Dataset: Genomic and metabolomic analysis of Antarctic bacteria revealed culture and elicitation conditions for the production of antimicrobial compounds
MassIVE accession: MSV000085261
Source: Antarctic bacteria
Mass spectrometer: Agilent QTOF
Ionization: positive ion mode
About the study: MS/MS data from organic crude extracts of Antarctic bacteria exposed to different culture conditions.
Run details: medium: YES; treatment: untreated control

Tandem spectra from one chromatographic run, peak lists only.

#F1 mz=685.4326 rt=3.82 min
m/z  Int.
438.298  1
685.434  100

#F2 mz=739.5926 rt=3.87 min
m/z  Int.
443.322  1
739.599  100

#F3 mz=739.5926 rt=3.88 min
m/z  Int.
444.321  1
739.598  100

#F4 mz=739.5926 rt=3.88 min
m/z  Int.
443.327  3
447.360  1
739.601  100

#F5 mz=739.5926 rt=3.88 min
m/z  Int.
55.057  1
150.088  1
185.124  1
425.310  2
443.326  31
444.329  9
721.585  1
739.599  100

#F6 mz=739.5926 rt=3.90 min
m/z  Int.
443.328  2
739.599  100

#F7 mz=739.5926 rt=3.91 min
m/z  Int.
294.932  1
410.284  1
443.318  3
644.443  1
739.598  100

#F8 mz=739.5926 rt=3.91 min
m/z  Int.
59.047  1
185.131  2
193.106  1
403.332  1
443.325  25
444.323  7
445.324  1
447.349  1
722.578  2
739.601  100

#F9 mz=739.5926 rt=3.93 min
m/z  Int.
443.317  1
739.599  100

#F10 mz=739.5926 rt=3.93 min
m/z  Int.
443.328  3
445.317  1
739.600  100

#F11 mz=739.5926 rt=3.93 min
m/z  Int.
57.035  1
168.097  1
443.324  32
444.330  9
445.277  1
445.347  2
483.348  1
721.585  2
739.600  100

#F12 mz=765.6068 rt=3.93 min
m/z  Int.
190.080  1
469.348  1
560.283  1
724.273  1
765.611  100

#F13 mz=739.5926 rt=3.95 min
m/z  Int.
443.316  7
444.319  2
694.210  3
726.277  1
730.062  1
736.786  2
739.597  100

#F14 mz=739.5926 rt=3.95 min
m/z  Int.
271.240  2
287.179  1
318.302  2
443.324  8
445.327  3
721.474  3
737.246  1
739.592  100

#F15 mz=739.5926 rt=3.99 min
m/z  Int.
287.190  7
739.591  100

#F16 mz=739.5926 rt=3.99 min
m/z  Int.
160.034  36
443.333  41
469.944  6
537.753  13
564.185  12
605.458  5
736.157  14
739.597  100

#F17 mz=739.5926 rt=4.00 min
m/z  Int.
198.976  17
216.991  8
260.148  14
307.137  9
333.976  10
369.888  7
406.160  15
443.316  35
444.329  31
444.351  24
573.943  6
622.909  15
723.481  6
739.590  100
